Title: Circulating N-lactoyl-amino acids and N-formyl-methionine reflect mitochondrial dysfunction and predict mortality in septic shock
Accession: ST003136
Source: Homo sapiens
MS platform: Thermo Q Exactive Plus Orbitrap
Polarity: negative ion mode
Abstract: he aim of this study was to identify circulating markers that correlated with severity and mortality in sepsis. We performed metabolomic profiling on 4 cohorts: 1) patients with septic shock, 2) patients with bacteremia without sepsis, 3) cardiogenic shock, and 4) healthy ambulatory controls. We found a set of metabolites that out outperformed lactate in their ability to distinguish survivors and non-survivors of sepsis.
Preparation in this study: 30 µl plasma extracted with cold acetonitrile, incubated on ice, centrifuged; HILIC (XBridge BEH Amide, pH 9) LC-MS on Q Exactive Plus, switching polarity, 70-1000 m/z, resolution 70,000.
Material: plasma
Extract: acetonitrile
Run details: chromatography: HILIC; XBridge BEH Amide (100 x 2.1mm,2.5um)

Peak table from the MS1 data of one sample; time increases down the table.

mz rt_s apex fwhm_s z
328.484 221 7.0e4 11 -
197.022 221 5.4e4 12 -
116.035 223 1.2e6 7 1
264.101 223 1.2e6 9 -
107.050 223 7.8e5 8 -
112.999 223 6.9e5 11 -
112.986 223 6.3e5 13 -
140.976 223 5.7e5 25 -
286.115 223 4.9e5 8 -
391.115 223 4.7e5 7 -
74.025 223 4.7e5 18 -
105.019 223 4.6e5 11 -
201.113 223 4.2e5 6 -
119.045 223 4.1e5 14 -
126.031 223 3.7e5 15 -
187.098 223 2.9e5 12 -
108.030 223 2.6e5 9 -
201.035 223 2.2e5 17 -
337.168 223 1.8e5 7 -
106.981 223 1.6e5 9 -
123.949 223 1.4e5 28 -
248.096 223 1.3e5 3 -
72.009 223 1.2e5 56 -
121.044 223 9.1e4 9 -
249.044 224 1.1e6 3 -
445.078 224 9.9e5 5 1
158.082 224 9.4e5 5 -
129.036 224 8.9e5 6 -
131.035 224 8.2e5 7 -
259.130 224 8.0e5 8 -
313.093 224 7.0e5 3 -
224.057 224 6.6e5 5 -
189.004 224 6.4e5 7 -
145.051 224 6.1e5 6 -
222.077 224 6.0e5 5 -
173.082 224 5.3e5 8 -
217.035 224 5.0e5 5 -
196.048 224 4.7e5 7 -
139.017 224 4.6e5 6 -
188.093 224 4.4e5 3 -
255.160 224 4.1e5 6 -
191.056 224 4.1e5 7 -
168.066 224 4.0e5 5 -
208.061 224 3.8e5 6 -
449.112 224 3.7e5 3 -
517.220 224 3.4e5 5 -
130.051 224 3.4e5 15 -
123.056 224 3.3e5 3 -
181.017 224 3.2e5 5 -
222.035 224 2.9e5 7 -
363.049 224 2.8e5 5 -
172.061 224 2.8e5 6 -
187.025 224 2.4e5 3 -
99.045 224 2.4e5 8 -
277.096 224 2.1e5 8 -
277.110 224 1.8e5 6 -
240.984 224 1.7e5 5 -
157.062 224 1.7e5 11 -
347.047 224 1.5e5 6 -
295.106 224 1.4e5 8 -
174.077 224 1.4e5 14 -
120.049 224 1.4e5 9 -
171.066 224 1.2e5 12 -
361.150 224 1.1e5 8 -
128.010 224 1.1e5 11 -
90.011 224 1.0e5 8 -
108.020 224 6.7e4 9 -
107.062 225 1.2e6 5 -
73.030 225 1.2e6 11 -
145.014 225 1.2e6 7 -
180.034 225 1.2e6 3 -
85.005 225 1.0e6 28 -
144.006 225 9.6e5 3 -
88.004 225 9.3e5 12 -
253.083 225 8.3e5 5 -
129.056 225 7.8e5 23 -
115.040 225 7.8e5 9 -
105.053 225 7.7e5 5 -
111.045 225 7.6e5 3 -
303.053 225 6.3e5 5 -
389.102 225 6.1e5 5 -
283.264 225 5.7e5 16 1
144.030 225 5.5e5 5 -
260.096 225 5.5e5 5 -
229.119 225 5.2e5 7 -
289.093 225 3.9e5 3 -
275.094 225 3.9e5 8 -
111.009 225 3.7e5 5 -
281.249 225 3.7e5 18 -
326.088 225 3.6e5 5 -
177.023 225 3.5e5 6 -
184.947 225 3.3e5 11 -
272.972 225 3.3e5 3 -
115.004 225 3.0e5 8 -
279.233 225 3.0e5 15 -
122.976 225 2.6e5 15 -
185.082 225 2.4e5 6 -
251.021 225 2.2e5 8 -
173.045 225 2.2e5 14 -
168.998 225 2.1e5 5 -
253.145 225 2.1e5 7 -
246.976 225 2.1e5 5 -
97.030 225 2.0e5 5 -
186.114 225 1.9e5 7 -
321.155 225 1.9e5 7 -
187.061 225 1.7e5 13 -
143.071 225 1.6e5 32 -
128.040 225 1.5e5 6 -
92.975 225 1.5e5 19 -
99.020 225 1.5e5 25 -
382.144 225 1.4e5 5 -
123.048 225 1.3e5 12 -
171.103 225 1.0e5 27 -
162.023 225 1.0e5 11 -
122.025 225 9.8e4 37 -
155.046 225 9.0e4 8 -
227.202 225 7.5e4 22 -
297.243 225 6.5e4 19 -
113.024 226 1.3e6 6 -
128.047 226 9.1e5 6 -
479.229 226 7.9e5 6 -
173.997 226 7.5e5 6 -
305.055 226 7.4e5 9 -
158.046 226 6.9e5 6 -
318.030 226 4.1e5 5 -
222.044 226 3.4e5 5 -
287.123 226 3.1e5 8 2
307.052 226 2.9e5 7 -
271.130 226 2.9e5 5 -
112.040 226 2.7e5 11 -
139.040 226 2.4e5 5 -
127.015 226 2.2e5 18 -
164.023 226 2.0e5 9 -
114.056 226 1.8e5 14 -
284.991 226 1.7e5 7 -
157.051 226 1.4e5 13 -
328.998 226 1.3e5 13 -
91.051 226 1.1e5 31 -
240.064 226 8.9e4 9 -
138.020 226 6.5e4 14 -
175.025 227 1.2e6 11 -
93.035 227 1.1e6 6 -
274.003 227 6.2e5 5 -
263.011 227 5.9e5 5 -
150.056 227 4.4e5 5 -
337.058 227 2.4e5 6 -
182.997 227 2.2e5 10 -
280.002 227 1.8e5 4 -
312.909 227 1.1e5 5 -
142.999 227 9.8e4 10 -
110.036 227 9.2e4 16 -
391.209 227 9.0e4 6 -
157.027 228 9.4e5 10 -
236.103 228 7.5e5 7 -
207.014 228 7.0e5 9 -
232.087 228 6.8e5 7 -
137.024 228 5.5e5 6 -
259.013 228 4.5e5 8 -
235.073 228 4.4e5 5 -
130.087 228 4.3e5 10 -
163.007 228 3.2e5 8 -
168.041 228 2.7e5 8 -
226.024 228 2.5e5 7 -
173.093 228 1.9e5 8 -
157.087 228 1.9e5 14 -
235.106 228 1.8e5 6 -
206.017 228 1.7e5 7 -
271.049 228 1.6e5 5 -
291.991 228 1.2e5 6 -
136.040 228 1.2e5 13 -
96.960 228 9.6e4 8 -
251.095 230 1.2e6 6 1
208.935 230 6.2e5 8 -
355.068 230 5.6e5 7 -
273.146 230 5.3e5 6 -
202.072 230 4.5e5 5 -
147.047 230 3.9e5 10 -
186.077 230 3.9e5 7 -
159.025 230 3.1e5 10 -
303.002 230 3.1e5 5 -
210.932 230 3.0e5 7 -
354.072 230 2.8e5 7 -
250.098 230 2.3e5 7 -
179.038 230 2.2e5 13 -
211.002 230 2.1e5 6 -
255.035 230 2.1e5 6 -
123.045 230 9.0e4 8 -
335.054 230 7.9e4 7 -
196.986 230 7.4e4 10 -
203.056 230 7.0e4 7 -
445.183 230 6.8e4 11 -
101.061 231 1.2e6 32 1
96.922 231 1.1e6 11 -
121.051 231 9.6e5 8 -
539.250 231 9.3e5 5 -
162.842 231 8.9e5 8 -
182.950 231 8.9e5 12 -
164.840 231 7.7e5 10 -
319.998 231 6.8e5 6 -
227.104 231 6.2e5 6 -
